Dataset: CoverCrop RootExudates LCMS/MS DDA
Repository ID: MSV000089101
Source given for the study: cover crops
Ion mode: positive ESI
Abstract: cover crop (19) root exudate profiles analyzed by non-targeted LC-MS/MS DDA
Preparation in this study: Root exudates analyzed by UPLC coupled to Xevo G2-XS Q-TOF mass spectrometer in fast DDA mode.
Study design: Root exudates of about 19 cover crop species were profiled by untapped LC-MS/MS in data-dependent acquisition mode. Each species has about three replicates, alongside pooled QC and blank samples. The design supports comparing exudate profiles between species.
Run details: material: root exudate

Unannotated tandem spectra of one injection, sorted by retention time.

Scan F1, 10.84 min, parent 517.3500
mz 394.1373 intens 100, mz 436.1635 intens 77, mz 435.1497 intens 75, mz 436.1805 intens 65, mz 395.1708 intens 57
mz 223.1386 intens 46, mz 281.1200 intens 46, mz 270.9454 intens 43, mz 338.2922 intens 42, mz 389.3448 intens 40
mz 357.4182 intens 38, mz 477.2742 intens 38, mz 498.3178 intens 38, mz 399.1778 intens 37, mz 414.2910 intens 37
mz 454.3612 intens 37, mz 82.9511 intens 35, mz 249.9393 intens 35, mz 58.9621 intens 34, mz 261.0436 intens 32
mz 335.0003 intens 32, mz 181.0489 intens 31, mz 429.0518 intens 31, mz 498.3973 intens 31, mz 69.0684 intens 29
mz 395.1434 intens 29, mz 225.0678 intens 28, mz 280.1905 intens 28, mz 437.1153 intens 28, mz 501.2706 intens 28

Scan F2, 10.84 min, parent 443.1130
mz 365.3210 intens 100, mz 385.1754 intens 78, mz 145.1141 intens 37, mz 184.1172 intens 34, mz 207.2226 intens 27
mz 147.0641 intens 22, mz 387.2413 intens 22, mz 82.9485 intens 20, mz 362.2998 intens 16, mz 89.0606 intens 15
mz 402.2002 intens 14, mz 249.1948 intens 13, mz 275.1119 intens 13, mz 328.2638 intens 13, mz 165.0392 intens 12
mz 192.1771 intens 12, mz 291.1767 intens 12, mz 361.0891 intens 12, mz 402.3132 intens 12, mz 142.0267 intens 11
mz 181.0660 intens 11, mz 307.2341 intens 11, mz 312.9675 intens 11, mz 313.2112 intens 11, mz 344.2162 intens 11

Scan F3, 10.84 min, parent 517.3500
mz 436.9645 intens 100, mz 435.1631 intens 88, mz 436.1576 intens 81, mz 439.3652 intens 61, mz 366.1711 intens 55
mz 401.1572 intens 38, mz 393.1244 intens 35, mz 395.1280 intens 34, mz 460.3313 intens 32, mz 457.2109 intens 31
mz 100.0511 intens 30, mz 419.3009 intens 30, mz 437.1894 intens 30, mz 454.1609 intens 29, mz 261.0789 intens 27
mz 295.1655 intens 27, mz 491.7259 intens 27, mz 437.1296 intens 26, mz 475.2913 intens 26, mz 480.4826 intens 26
mz 394.9196 intens 25, mz 403.2204 intens 25, mz 437.0355 intens 25, mz 139.0378 intens 23, mz 317.1631 intens 23
mz 394.1448 intens 23, mz 396.1375 intens 23, mz 406.8344 intens 23, mz 414.2993 intens 23, mz 430.3235 intens 23
mz 500.4584 intens 23

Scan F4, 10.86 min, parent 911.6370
mz 911.6272 intens 100, mz 627.5732 intens 2, mz 579.2312 intens 1, mz 891.4963 intens 1, mz 870.8145 intens 1
mz 789.7991 intens 1, mz 876.3833 intens 1, mz 747.3621 intens 1, mz 730.4160 intens 1, mz 852.9533 intens 1
mz 821.6537 intens 1, mz 432.1873 intens 1, mz 764.4240 intens 1, mz 873.8666 intens 1, mz 892.1095 intens 1

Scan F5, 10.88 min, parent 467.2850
mz 385.1812 intens 100, mz 386.1793 intens 22

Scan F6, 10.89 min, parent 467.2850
mz 385.1783 intens 100, mz 386.1840 intens 24, mz 386.2061 intens 6

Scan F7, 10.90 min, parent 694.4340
mz 184.0766 intens 100, mz 664.9012 intens 85, mz 654.3982 intens 43, mz 156.0903 intens 37, mz 348.1996 intens 35
mz 464.6881 intens 35, mz 662.4714 intens 35, mz 132.1052 intens 32, mz 188.1020 intens 32, mz 457.0655 intens 31
mz 483.3573 intens 31, mz 555.3728 intens 31, mz 612.9639 intens 31, mz 378.9232 intens 29, mz 676.3459 intens 29
mz 677.3947 intens 29, mz 186.9654 intens 28, mz 440.7531 intens 28, mz 462.1455 intens 28, mz 637.0413 intens 28

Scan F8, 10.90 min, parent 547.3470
mz 547.3505 intens 100, mz 296.1453 intens 11, mz 256.2174 intens 10, mz 192.0805 intens 8, mz 140.0492 intens 8
mz 379.2199 intens 7, mz 304.9612 intens 7, mz 433.2321 intens 7, mz 508.1702 intens 7, mz 151.0709 intens 6
mz 123.0498 intens 5, mz 263.1609 intens 5, mz 189.0489 intens 5, mz 507.2740 intens 4, mz 125.0226 intens 4
mz 140.0658 intens 4, mz 501.0309 intens 4, mz 205.1017 intens 4, mz 361.1996 intens 4, mz 370.9750 intens 4
mz 387.0422 intens 4, mz 420.2335 intens 4, mz 462.1900 intens 4, mz 420.1823 intens 4, mz 459.9678 intens 4
mz 465.0898 intens 4, mz 206.9278 intens 3, mz 306.0493 intens 3, mz 342.3031 intens 3, mz 489.2050 intens 3
mz 503.4626 intens 3

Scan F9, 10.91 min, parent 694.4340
mz 694.4358 intens 100, mz 184.0732 intens 64, mz 385.1896 intens 24, mz 650.3932 intens 24, mz 593.0829 intens 22
mz 184.0640 intens 21, mz 235.1372 intens 19, mz 641.4708 intens 18, mz 216.0573 intens 17, mz 416.9809 intens 17
mz 497.7062 intens 17, mz 610.3553 intens 17, mz 413.0641 intens 15, mz 547.2169 intens 15, mz 555.0366 intens 15
mz 572.0562 intens 15, mz 249.9685 intens 15, mz 396.7174 intens 13, mz 399.2997 intens 13, mz 168.1416 intens 13
mz 185.0716 intens 13, mz 337.2394 intens 13, mz 566.8517 intens 12, mz 691.8268 intens 12, mz 258.7798 intens 11
mz 384.1731 intens 11, mz 545.9874 intens 11, mz 677.4603 intens 11

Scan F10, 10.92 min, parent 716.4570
mz 334.2251 intens 100, mz 553.8207 intens 74, mz 379.1093 intens 57, mz 548.7230 intens 57, mz 638.5817 intens 57
mz 677.1997 intens 50, mz 252.9012 intens 47, mz 383.0977 intens 45, mz 657.3784 intens 41, mz 657.4086 intens 40
mz 664.0961 intens 40, mz 101.0581 intens 34, mz 123.1133 intens 34, mz 385.1688 intens 34, mz 434.2888 intens 34
mz 548.9044 intens 34, mz 371.2437 intens 33, mz 373.1465 intens 33, mz 545.2719 intens 33, mz 417.8774 intens 31
mz 671.5089 intens 31

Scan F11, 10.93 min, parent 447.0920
mz 343.0163 intens 100, mz 147.0684 intens 77, mz 207.0328 intens 60, mz 343.0309 intens 49, mz 341.0179 intens 25
mz 149.0629 intens 24, mz 414.1306 intens 16, mz 344.0039 intens 15, mz 207.0453 intens 12, mz 326.9771 intens 11
mz 429.0965 intens 11, mz 358.3025 intens 10, mz 378.8265 intens 10, mz 405.2227 intens 8, mz 225.0580 intens 8
mz 404.1316 intens 8, mz 177.0586 intens 7, mz 335.2224 intens 7, mz 394.3047 intens 7, mz 223.0650 intens 7
mz 344.0263 intens 7, mz 267.0000 intens 6, mz 325.9764 intens 6, mz 357.0733 intens 6, mz 123.0780 intens 6
mz 161.1259 intens 6, mz 262.0175 intens 6, mz 341.0362 intens 6, mz 383.2204 intens 6, mz 417.2990 intens 6
mz 112.0406 intens 6, mz 148.0578 intens 6, mz 407.3250 intens 6, mz 208.0349 intens 5, mz 401.3656 intens 5
mz 73.0497 intens 5

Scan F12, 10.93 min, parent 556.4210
mz 556.4152 intens 100, mz 400.7237 intens 78, mz 277.1948 intens 72, mz 258.1503 intens 57, mz 87.0486 intens 54
mz 189.0929 intens 54, mz 265.1049 intens 52, mz 409.2577 intens 50, mz 458.2452 intens 48, mz 243.1768 intens 46
mz 247.2083 intens 46, mz 295.1865 intens 46, mz 343.1998 intens 46, mz 147.0555 intens 44, mz 376.2912 intens 43
mz 435.2226 intens 43, mz 414.8697 intens 41, mz 89.0585 intens 39, mz 486.2757 intens 39, mz 74.0930 intens 37
mz 344.9630 intens 37, mz 456.7682 intens 37, mz 299.0377 intens 35, mz 361.1971 intens 35, mz 499.2739 intens 35
mz 538.3236 intens 35, mz 219.0677 intens 33, mz 237.1138 intens 33, mz 389.1240 intens 33, mz 416.1978 intens 33
mz 445.1424 intens 33, mz 489.2836 intens 33, mz 510.3446 intens 33

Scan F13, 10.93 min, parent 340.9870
mz 301.0854 intens 100, mz 257.1979 intens 66, mz 181.9080 intens 55, mz 285.1961 intens 41, mz 301.0660 intens 39
mz 300.1252 intens 36, mz 257.1328 intens 34, mz 126.1357 intens 33, mz 185.1030 intens 32, mz 71.0492 intens 29
mz 325.2048 intens 28, mz 284.0548 intens 25, mz 311.2356 intens 25, mz 200.1506 intens 24, mz 299.2676 intens 24
mz 280.1098 intens 23, mz 242.0923 intens 22, mz 263.1284 intens 22, mz 324.1868 intens 21, mz 128.9634 intens 20
mz 282.0619 intens 20, mz 159.0601 intens 19, mz 226.0766 intens 18, mz 260.1423 intens 18, mz 240.1489 intens 18
mz 323.2565 intens 18, mz 106.0670 intens 17, mz 161.1042 intens 17, mz 183.1080 intens 17, mz 185.0345 intens 17
mz 282.0497 intens 17, mz 283.0516 intens 17, mz 291.1171 intens 17, mz 295.0542 intens 17, mz 324.0970 intens 17

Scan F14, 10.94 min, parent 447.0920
mz 343.0245 intens 100, mz 147.0649 intens 53, mz 343.0120 intens 45, mz 341.0166 intens 39, mz 149.0634 intens 38
mz 342.0215 intens 33, mz 73.0497 intens 24, mz 207.0399 intens 19, mz 406.2508 intens 18, mz 207.0262 intens 17
mz 223.0574 intens 15, mz 366.3779 intens 14, mz 225.0780 intens 13, mz 344.0232 intens 13, mz 326.9843 intens 11
mz 342.0314 intens 11, mz 223.0672 intens 11, mz 209.0244 intens 10, mz 344.0071 intens 10, mz 148.0610 intens 10
mz 245.1074 intens 9, mz 318.1580 intens 9, mz 358.3134 intens 9, mz 209.0496 intens 8, mz 429.1111 intens 8
mz 332.2205 intens 8, mz 126.0926 intens 8, mz 210.0360 intens 7, mz 341.0294 intens 7, mz 366.1721 intens 6
mz 208.0217 intens 6, mz 325.9929 intens 6, mz 344.2195 intens 6, mz 75.0432 intens 6, mz 412.3221 intens 6
mz 348.2879 intens 5

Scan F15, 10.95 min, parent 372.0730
mz 267.0033 intens 100, mz 268.0129 intens 25, mz 73.0467 intens 22, mz 269.0001 intens 16, mz 355.0666 intens 15
mz 196.1112 intens 11, mz 267.9889 intens 11, mz 105.9556 intens 10, mz 148.0653 intens 10, mz 262.0788 intens 9
mz 290.8253 intens 8, mz 149.0472 intens 8, mz 134.0152 intens 7, mz 171.1237 intens 7, mz 213.1283 intens 7
mz 323.0101 intens 7, mz 74.0497 intens 7, mz 150.0557 intens 7, mz 193.0665 intens 6, mz 248.1200 intens 6
mz 250.9772 intens 6, mz 250.9679 intens 6, mz 303.1523 intens 6, mz 172.0316 intens 5, mz 203.0362 intens 5
mz 215.1431 intens 5, mz 261.0033 intens 5, mz 282.0589 intens 5, mz 174.0650 intens 5, mz 174.9678 intens 5
mz 248.9892 intens 5, mz 263.2343 intens 5, mz 290.8159 intens 5, mz 74.0439 intens 5, mz 95.0814 intens 5
mz 176.9862 intens 5

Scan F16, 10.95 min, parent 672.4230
mz 672.4322 intens 100, mz 590.9938 intens 7, mz 235.0944 intens 5, mz 603.4968 intens 5, mz 444.1564 intens 5
mz 335.2172 intens 4, mz 341.2276 intens 4, mz 342.1421 intens 4, mz 133.0853 intens 4, mz 549.9539 intens 3
mz 503.0891 intens 3, mz 444.2089 intens 3, mz 408.2483 intens 3, mz 505.0827 intens 3, mz 537.8067 intens 3
mz 107.9676 intens 2, mz 517.2546 intens 2, mz 627.3085 intens 2, mz 631.4147 intens 2

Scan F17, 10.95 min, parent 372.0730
mz 267.0060 intens 100, mz 267.9969 intens 71, mz 355.0686 intens 41, mz 73.0506 intens 38, mz 266.9938 intens 31
mz 73.0441 intens 23, mz 268.9974 intens 22, mz 281.0587 intens 10, mz 269.0106 intens 8, mz 81.0775 intens 8
mz 149.0692 intens 8, mz 231.0667 intens 7, mz 355.2386 intens 7, mz 353.2650 intens 7, mz 224.1359 intens 7
mz 243.1554 intens 7, mz 161.0436 intens 6, mz 330.2538 intens 6, mz 133.0203 intens 6, mz 219.1036 intens 6
mz 315.0262 intens 6, mz 320.3781 intens 6, mz 123.1219 intens 6, mz 282.0418 intens 6, mz 283.0389 intens 6
mz 103.9828 intens 5, mz 147.0601 intens 5, mz 201.0138 intens 5, mz 241.0132 intens 5, mz 266.0178 intens 5
mz 267.0266 intens 5, mz 269.1571 intens 5, mz 269.9790 intens 5, mz 269.9947 intens 5, mz 285.1576 intens 5
mz 354.2770 intens 5

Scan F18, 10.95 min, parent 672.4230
mz 672.4208 intens 100, mz 376.1819 intens 8, mz 588.2003 intens 8, mz 610.3965 intens 8, mz 414.2114 intens 8
mz 631.0438 intens 7, mz 496.3170 intens 7, mz 626.0866 intens 6, mz 595.6353 intens 5, mz 632.9940 intens 5
mz 633.3505 intens 5, mz 548.1606 intens 5, mz 643.4000 intens 4, mz 152.9924 intens 4, mz 235.0013 intens 4
mz 355.1787 intens 4, mz 543.1449 intens 4

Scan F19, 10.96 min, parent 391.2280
mz 148.9892 intens 100, mz 130.9780 intens 14, mz 106.9766 intens 11, mz 352.3126 intens 8, mz 305.1998 intens 8
mz 351.2346 intens 8, mz 219.1152 intens 7, mz 221.0623 intens 6, mz 346.0211 intens 6, mz 99.0753 intens 6
mz 204.1365 intens 6, mz 350.2385 intens 6, mz 375.3149 intens 6, mz 69.0474 intens 6, mz 88.9700 intens 5
mz 337.1417 intens 5, mz 130.9837 intens 5, mz 149.0359 intens 5, mz 310.0558 intens 5, mz 164.9285 intens 5
mz 167.0002 intens 5

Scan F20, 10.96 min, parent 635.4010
mz 219.0985 intens 100, mz 491.7408 intens 61, mz 512.1332 intens 59, mz 596.3310 intens 57, mz 601.3094 intens 57
mz 111.0438 intens 55, mz 383.1831 intens 48, mz 388.1636 intens 45, mz 401.1546 intens 45, mz 454.1670 intens 45
mz 546.1682 intens 45, mz 592.3253 intens 45, mz 468.1967 intens 43, mz 582.4086 intens 43, mz 615.1833 intens 43
mz 256.8152 intens 41, mz 263.9595 intens 41, mz 510.9641 intens 41, mz 548.2495 intens 41

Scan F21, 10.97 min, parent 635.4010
mz 561.6796 intens 100, mz 589.1751 intens 71, mz 267.1949 intens 47, mz 595.8032 intens 45, mz 596.1946 intens 44
mz 596.2545 intens 40, mz 316.1678 intens 39, mz 607.3464 intens 36, mz 165.0869 intens 35, mz 624.9989 intens 32
mz 268.1801 intens 31, mz 157.0845 intens 28, mz 347.1363 intens 28, mz 445.3281 intens 28, mz 596.3091 intens 28
mz 196.8717 intens 27, mz 225.0845 intens 27, mz 289.1749 intens 27, mz 311.2547 intens 27, mz 337.2500 intens 27
mz 572.3657 intens 27, mz 339.1812 intens 25, mz 345.1796 intens 25, mz 351.2886 intens 25, mz 383.1885 intens 25
mz 207.0632 intens 24, mz 341.1634 intens 24, mz 573.2671 intens 24

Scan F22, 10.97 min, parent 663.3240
mz 543.3761 intens 100, mz 595.2066 intens 96, mz 623.2592 intens 72, mz 495.2870 intens 70, mz 243.1135 intens 57

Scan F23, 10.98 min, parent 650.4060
mz 650.4135 intens 100, mz 309.2880 intens 6, mz 135.0826 intens 6, mz 311.2616 intens 6, mz 435.5222 intens 5
mz 182.0741 intens 5, mz 373.9979 intens 5, mz 177.1356 intens 5, mz 270.9885 intens 5, mz 370.9135 intens 4
mz 401.1694 intens 4, mz 388.1749 intens 4, mz 162.9484 intens 4, mz 260.3140 intens 4, mz 321.1199 intens 4
mz 354.9140 intens 4, mz 387.2323 intens 4, mz 416.1951 intens 4, mz 609.1403 intens 4, mz 475.4094 intens 4
mz 203.1641 intens 4, mz 253.0954 intens 4, mz 379.2431 intens 4, mz 463.3925 intens 4

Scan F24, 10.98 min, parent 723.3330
mz 723.3359 intens 100, mz 683.2888 intens 12, mz 378.0788 intens 8, mz 236.8669 intens 6, mz 377.3409 intens 5
mz 559.7916 intens 5, mz 129.1060 intens 4, mz 547.2941 intens 4, mz 604.5989 intens 4, mz 312.1240 intens 4
mz 591.0364 intens 4, mz 594.0803 intens 4, mz 596.3805 intens 4, mz 257.1183 intens 4, mz 411.1516 intens 4
mz 425.1711 intens 3, mz 417.3875 intens 3, mz 387.1716 intens 3, mz 437.3435 intens 3, mz 571.9730 intens 3
mz 577.1074 intens 3, mz 710.3653 intens 3, mz 494.6960 intens 3, mz 504.2495 intens 3, mz 519.7393 intens 3
mz 558.9135 intens 3, mz 625.5127 intens 3

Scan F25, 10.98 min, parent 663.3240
mz 223.1151 intens 100, mz 456.3048 intens 61, mz 623.1272 intens 49, mz 538.1372 intens 48, mz 603.3614 intens 40
mz 617.4329 intens 37, mz 628.9158 intens 37, mz 533.8810 intens 36, mz 650.7963 intens 36, mz 192.9648 intens 32
mz 415.2292 intens 32, mz 493.2756 intens 31, mz 657.6617 intens 31, mz 353.2825 intens 29, mz 431.1133 intens 28
mz 432.8498 intens 28, mz 629.4163 intens 28, mz 408.1980 intens 27, mz 660.4184 intens 27, mz 510.2183 intens 25
mz 616.4784 intens 25, mz 321.2353 intens 24, mz 338.0766 intens 24, mz 352.1543 intens 24, mz 519.1735 intens 24
mz 623.1440 intens 24

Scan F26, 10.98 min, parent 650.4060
mz 594.9049 intens 100, mz 525.0611 intens 50, mz 634.0326 intens 47, mz 132.0283 intens 37, mz 610.0547 intens 33
mz 632.5660 intens 32, mz 405.1360 intens 30, mz 538.0045 intens 29, mz 623.3516 intens 29, mz 500.1169 intens 27
mz 585.2936 intens 26, mz 548.8496 intens 25, mz 253.1377 intens 23, mz 220.1386 intens 22, mz 351.1903 intens 22
mz 453.3741 intens 22, mz 470.1518 intens 22, mz 326.8172 intens 21, mz 513.2900 intens 21, mz 534.1529 intens 21
mz 347.2010 intens 20, mz 350.1687 intens 20, mz 494.3660 intens 20, mz 176.0818 intens 19, mz 324.1253 intens 19
mz 399.1595 intens 19, mz 527.8229 intens 19, mz 274.1479 intens 18

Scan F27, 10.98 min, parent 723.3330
mz 723.3353 intens 100, mz 280.0934 intens 7, mz 402.1582 intens 6, mz 703.5322 intens 5, mz 391.1973 intens 5
mz 603.9158 intens 5, mz 679.4368 intens 5, mz 356.2823 intens 4, mz 128.0756 intens 4, mz 385.1817 intens 4
mz 462.1807 intens 3, mz 494.3654 intens 3, mz 521.9932 intens 3, mz 596.0027 intens 3, mz 635.2764 intens 3

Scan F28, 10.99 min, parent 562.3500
mz 504.1888 intens 100, mz 253.9796 intens 80, mz 480.1642 intens 80, mz 197.0848 intens 73, mz 445.7919 intens 73
mz 328.2522 intens 61, mz 293.9985 intens 59, mz 384.1791 intens 51, mz 281.0513 intens 49, mz 366.0493 intens 49
mz 399.0949 intens 49, mz 480.1836 intens 49, mz 282.0073 intens 47, mz 401.2275 intens 47, mz 460.1875 intens 47
mz 224.8945 intens 45, mz 267.9958 intens 43, mz 268.8630 intens 43, mz 327.2538 intens 43, mz 514.3382 intens 43
mz 117.0885 intens 41, mz 238.1625 intens 41, mz 288.1805 intens 41, mz 382.9714 intens 41, mz 484.9006 intens 41
mz 523.1318 intens 41

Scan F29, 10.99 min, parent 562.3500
mz 562.3514 intens 100, mz 480.1815 intens 74, mz 267.9988 intens 40, mz 282.0219 intens 26, mz 159.1475 intens 20
mz 464.2790 intens 18, mz 522.0052 intens 17, mz 174.0255 intens 15, mz 117.0918 intens 14, mz 302.0131 intens 14
mz 497.2951 intens 12, mz 526.3096 intens 12, mz 282.1345 intens 12, mz 521.3231 intens 10, mz 267.9852 intens 10
mz 335.2230 intens 10, mz 253.9718 intens 9, mz 352.9278 intens 9, mz 414.3544 intens 9, mz 428.0668 intens 9
mz 322.1685 intens 8, mz 328.1785 intens 8, mz 161.0537 intens 8, mz 389.1816 intens 8, mz 544.3656 intens 8
mz 77.0378 intens 8, mz 375.3073 intens 8, mz 203.0786 intens 7, mz 254.9824 intens 7

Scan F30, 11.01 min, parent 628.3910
mz 628.3866 intens 100, mz 445.2155 intens 35, mz 585.2955 intens 25, mz 387.2407 intens 22, mz 541.7662 intens 22
mz 473.1743 intens 20, mz 290.9815 intens 19, mz 369.1090 intens 18, mz 414.0206 intens 17, mz 427.0183 intens 17
mz 544.1379 intens 16, mz 97.1017 intens 15, mz 349.1993 intens 15, mz 539.2073 intens 14, mz 304.0364 intens 14
mz 347.2072 intens 14, mz 229.1398 intens 13, mz 317.2189 intens 13, mz 459.2794 intens 13, mz 197.0364 intens 12
mz 354.8342 intens 12, mz 546.9697 intens 12, mz 583.2614 intens 12, mz 590.3984 intens 12

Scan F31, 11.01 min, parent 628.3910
mz 628.3936 intens 100, mz 234.8761 intens 19, mz 444.2294 intens 17, mz 243.1413 intens 16, mz 328.1647 intens 13
mz 471.1760 intens 12, mz 562.1536 intens 12, mz 229.1428 intens 12, mz 165.1049 intens 11, mz 267.0829 intens 11
mz 412.2732 intens 11, mz 526.7310 intens 11, mz 445.2095 intens 10, mz 445.2453 intens 10, mz 438.4285 intens 10
mz 505.0171 intens 9, mz 566.3112 intens 9, mz 367.0397 intens 9, mz 385.1847 intens 9, mz 485.3113 intens 9
mz 543.0851 intens 9, mz 519.1907 intens 8, mz 544.1359 intens 8, mz 514.3550 intens 8

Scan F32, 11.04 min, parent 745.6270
mz 240.2348 intens 100, mz 241.2351 intens 13, mz 745.6171 intens 10, mz 459.2890 intens 7, mz 466.2299 intens 7
mz 572.8277 intens 7, mz 384.1930 intens 6, mz 400.2570 intens 6, mz 552.0967 intens 6, mz 642.1067 intens 6
mz 684.2244 intens 6, mz 104.0716 intens 6, mz 678.1385 intens 5, mz 89.0598 intens 5, mz 369.1793 intens 5
mz 663.9690 intens 4, mz 711.9354 intens 4, mz 547.3475 intens 4, mz 344.2844 intens 4, mz 519.0492 intens 4
mz 560.3657 intens 4, mz 616.4036 intens 4

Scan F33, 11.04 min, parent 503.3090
mz 503.3108 intens 100, mz 399.3514 intens 39, mz 260.0678 intens 38, mz 304.8816 intens 35, mz 205.0773 intens 30
mz 259.2328 intens 23, mz 463.3404 intens 23, mz 303.2203 intens 21, mz 445.2761 intens 21, mz 266.1762 intens 21
mz 408.2651 intens 21, mz 373.1444 intens 20, mz 461.1996 intens 20, mz 247.0292 intens 19, mz 381.1525 intens 19
mz 202.1340 intens 17, mz 300.1233 intens 16, mz 339.7992 intens 16, mz 493.7255 intens 16, mz 335.7882 intens 15
mz 389.1563 intens 15

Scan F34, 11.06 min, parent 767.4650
mz 376.8841 intens 100, mz 374.1452 intens 70, mz 724.4567 intens 64, mz 479.2758 intens 50, mz 259.1922 intens 39
mz 471.1713 intens 38, mz 387.0868 intens 33, mz 692.0921 intens 32, mz 466.2275 intens 31, mz 564.1473 intens 29
mz 726.0294 intens 29, mz 682.3577 intens 28, mz 551.6231 intens 25, mz 630.3409 intens 25, mz 243.0716 intens 24
mz 412.2843 intens 23, mz 670.0635 intens 23, mz 385.1668 intens 22, mz 638.4415 intens 22, mz 426.8876 intens 21
mz 460.2848 intens 21, mz 558.1100 intens 21, mz 682.1840 intens 21, mz 759.4349 intens 21, mz 342.9483 intens 20
mz 471.2166 intens 20, mz 697.2624 intens 20, mz 699.3907 intens 19, mz 752.8979 intens 19

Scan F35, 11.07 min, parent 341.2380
mz 324.2900 intens 100, mz 301.0775 intens 80, mz 257.1084 intens 50, mz 226.0822 intens 49, mz 172.1167 intens 33
mz 173.1377 intens 33, mz 81.0810 intens 28, mz 258.9755 intens 28, mz 324.1731 intens 28, mz 267.1204 intens 23
mz 218.0957 intens 21, mz 172.0038 intens 21, mz 281.1328 intens 21, mz 178.1021 intens 19, mz 179.1480 intens 19
mz 242.0443 intens 19, mz 281.1100 intens 19, mz 183.1089 intens 18, mz 211.0499 intens 18, mz 296.1575 intens 18
mz 79.0519 intens 17, mz 186.0173 intens 17, mz 255.1174 intens 17, mz 259.0562 intens 17, mz 325.2521 intens 17

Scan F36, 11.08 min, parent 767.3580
mz 767.3618 intens 100, mz 721.3989 intens 12, mz 631.7057 intens 10, mz 428.0674 intens 8, mz 430.4919 intens 6
mz 654.7467 intens 6, mz 301.1712 intens 5, mz 331.2100 intens 5, mz 687.5919 intens 5, mz 749.6086 intens 5
mz 423.2396 intens 4, mz 621.3680 intens 4, mz 700.9608 intens 4, mz 707.3563 intens 4, mz 709.4039 intens 4

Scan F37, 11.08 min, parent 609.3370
mz 488.2019 intens 100, mz 311.2379 intens 98, mz 216.1421 intens 95, mz 609.3316 intens 95, mz 371.7536 intens 88
mz 309.1881 intens 79, mz 329.8894 intens 79, mz 541.3364 intens 76, mz 236.1475 intens 64, mz 565.3073 intens 62
mz 339.9912 intens 57, mz 431.2473 intens 57, mz 381.1833 intens 55, mz 200.8736 intens 50, mz 293.0789 intens 50
mz 355.0539 intens 50, mz 446.0164 intens 50, mz 546.1195 intens 50, mz 390.2060 intens 48, mz 423.1778 intens 48
mz 463.3098 intens 48, mz 489.2173 intens 48, mz 506.1999 intens 48, mz 521.6502 intens 48, mz 201.0892 intens 43
mz 304.2599 intens 43, mz 329.1899 intens 43, mz 409.1597 intens 43, mz 463.2898 intens 43, mz 503.3493 intens 43

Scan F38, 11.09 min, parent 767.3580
mz 767.3674 intens 100, mz 755.3738 intens 8, mz 624.4451 intens 7, mz 181.0695 intens 7, mz 529.0612 intens 7
mz 568.2334 intens 6, mz 738.9679 intens 6, mz 379.2338 intens 6, mz 486.2899 intens 6, mz 590.2481 intens 6
mz 513.1735 intens 5, mz 494.2032 intens 5, mz 219.1133 intens 5, mz 673.9686 intens 5, mz 373.2492 intens 4
mz 478.2870 intens 4, mz 174.1307 intens 4, mz 221.1196 intens 4, mz 499.0986 intens 4, mz 621.3478 intens 4
mz 682.2044 intens 4

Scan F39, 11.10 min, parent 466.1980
mz 422.2324 intens 100, mz 224.9462 intens 64, mz 385.1860 intens 16, mz 423.2338 intens 13, mz 299.1886 intens 9
mz 322.9164 intens 9, mz 305.6969 intens 8, mz 385.1721 intens 7, mz 423.2189 intens 5, mz 263.1501 intens 5
mz 287.1484 intens 5, mz 204.0070 intens 5, mz 156.0566 intens 4, mz 368.3005 intens 4, mz 425.2681 intens 4
mz 168.8886 intens 4

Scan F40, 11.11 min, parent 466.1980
mz 422.2329 intens 100, mz 385.1825 intens 51, mz 224.9492 intens 27, mz 385.1651 intens 16, mz 423.2455 intens 12
mz 411.2344 intens 11, mz 124.1226 intens 10, mz 225.9457 intens 9, mz 425.2896 intens 9, mz 350.2243 intens 8
mz 224.9593 intens 8, mz 229.0435 intens 7, mz 385.2014 intens 7, mz 385.2259 intens 6, mz 385.4082 intens 6
mz 109.0705 intens 6, mz 360.6590 intens 5, mz 368.2350 intens 5, mz 279.1321 intens 5, mz 227.1038 intens 5
mz 136.9519 intens 4, mz 285.2386 intens 4, mz 466.2014 intens 4, mz 425.2133 intens 4, mz 425.2509 intens 4
mz 130.0634 intens 4, mz 171.1075 intens 4, mz 366.2373 intens 4, mz 426.2361 intens 4
